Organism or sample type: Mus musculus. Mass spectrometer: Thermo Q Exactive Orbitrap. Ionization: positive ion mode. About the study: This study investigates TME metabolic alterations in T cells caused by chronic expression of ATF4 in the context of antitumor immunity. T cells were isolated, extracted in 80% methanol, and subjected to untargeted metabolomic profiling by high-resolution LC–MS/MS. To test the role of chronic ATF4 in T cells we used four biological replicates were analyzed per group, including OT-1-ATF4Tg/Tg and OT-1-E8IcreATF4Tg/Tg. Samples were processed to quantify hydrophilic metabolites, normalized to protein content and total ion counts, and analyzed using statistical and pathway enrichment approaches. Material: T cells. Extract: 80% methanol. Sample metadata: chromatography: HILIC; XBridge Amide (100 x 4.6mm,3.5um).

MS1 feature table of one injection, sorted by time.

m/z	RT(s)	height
152.143	642	2.6e4
393.172	642	2.3e4
139.098	642	2.3e4
216.122	642	2.1e4
189.102	642	2.0e4
130.123	642	2.0e4
163.133	643	1.1e5
208.972	643	9.6e4
74.024	643	8.9e4
133.079	643	8.2e4
133.053	643	6.9e4
598.034	643	4.6e4
132.061	643	2.9e4
190.143	643	2.8e4
200.128	643	2.0e4
155.043	645	4.2e5
192.998	645	3.1e5
162.076	645	2.7e5
177.024	645	2.4e5
181.133	645	1.3e5
157.061	645	1.1e5
285.217	645	9.8e4
118.082	645	7.2e4
309.078	645	6.7e4
145.097	645	5.3e4
287.096	645	5.2e4
325.051	645	4.8e4
303.070	645	4.1e4
118.092	645	3.3e4
405.208	645	3.1e4
347.033	645	3.0e4
118.071	645	2.2e4
212.164	645	2.0e4
140.070	645	1.8e4
95.060	647	4.2e5
87.055	647	4.2e5
238.045	647	1.7e5
134.057	647	1.5e5
150.112	647	7.7e4
260.053	647	4.5e4
222.112	647	4.4e4
397.096	647	3.0e4
413.070	647	3.0e4
154.061	647	3.0e4
144.982	647	2.8e4
178.061	647	2.8e4
175.119	647	2.7e4
114.128	647	2.4e4
170.129	647	2.4e4
142.122	647	2.4e4
157.170	647	2.4e4
363.007	647	2.3e4
123.100	647	2.2e4
217.104	647	2.2e4
220.118	647	2.0e4
233.149	647	2.0e4
375.114	648	3.3e5
257.186	648	1.8e5
133.066	648	1.6e5
133.067	648	8.9e4
127.123	648	7.5e4
113.107	648	6.6e4
126.074	648	3.9e4
133.069	648	3.6e4
393.285	650	3.2e5
740.140	650	2.3e5
214.059	650	1.4e5
713.129	650	6.2e4
138.102	650	5.0e4
200.176	650	5.0e4
435.315	650	4.2e4
231.124	650	3.9e4
138.055	650	3.3e4
60.064	650	3.1e4
216.097	650	2.8e4
247.166	650	2.6e4
183.149	650	2.5e4
371.112	650	2.3e4
193.133	650	2.0e4
194.092	650	2.0e4
136.087	650	2.0e4
271.201	652	1.1e5
198.052	652	5.4e4
762.122	652	3.9e4
778.095	652	2.5e4
153.138	652	2.4e4
630.069	653	2.1e5
646.043	653	2.0e5
159.076	653	1.2e5
254.019	653	1.2e5
204.086	653	7.8e4
414.214	653	4.8e4
208.108	653	4.6e4
84.057	653	3.0e4
65.019	653	2.6e4
152.082	653	1.9e4
156.102	655	8.6e4
139.086	655	8.0e4
652.051	655	4.9e4
668.025	657	7.6e4
